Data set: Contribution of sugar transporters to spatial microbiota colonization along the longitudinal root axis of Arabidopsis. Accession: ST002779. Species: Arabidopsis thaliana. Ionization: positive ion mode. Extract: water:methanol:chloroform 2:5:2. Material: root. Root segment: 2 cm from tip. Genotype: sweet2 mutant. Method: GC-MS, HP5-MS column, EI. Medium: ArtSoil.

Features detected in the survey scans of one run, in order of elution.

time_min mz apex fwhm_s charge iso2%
11.93 244.0 1.6e3 2 - -
11.93 141.0 2.1e3 2 - -
11.93 261.0 1.8e3 2 - -
11.93 144.0 1.6e3 2 - -
11.94 234.1 1.4e4 2 1 11
11.94 307.1 9.4e3 2 - -
11.94 191.1 5.2e3 2 - -
11.94 231.1 5.2e3 2 1 -
11.94 308.1 4.0e3 2 1 -
11.94 218.1 2.7e3 3 - -
11.94 143.0 2.5e3 2 - -
11.94 305.1 1.8e3 2 - -
11.94 291.1 1.7e3 2 - -
11.94 277.1 1.6e3 2 - -
11.94 189.0 1.6e3 2 - -
11.94 259.1 1.5e3 2 - -
11.94 393.1 2.2e3 2 1 -
11.94 233.0 2.1e3 2 - -
11.94 333.1 2.0e3 2 - -
11.97 125.0 1.6e3 2 - -
11.97 155.0 2.8e3 2 - -
11.99 211.0 3.0e3 6 - -
11.99 363.1 1.6e3 2 1 -
12.00 281.0 2.5e3 2 - -
12.02 217.1 5.5e3 3 - -
12.02 129.0 2.8e3 5 - -
12.03 116.0 9.1e3 2 - -
12.03 257.1 5.3e3 2 1 15
12.03 142.0 4.6e3 2 - -
12.03 140.0 3.5e3 3 - -
12.03 231.1 2.5e3 2 - -
12.03 158.1 9.5e3 2 - -
12.03 230.1 7.4e3 2 - -
12.03 121.0 2.7e3 2 - -
12.03 141.0 2.3e3 2 - -
12.03 159.0 2.2e3 2 - -
12.03 112.0 1.7e3 2 - -
12.04 253.0 3.6e3 24 - -
12.04 255.0 1.6e3 3 - -
12.04 327.1 5.5e3 2 1 23
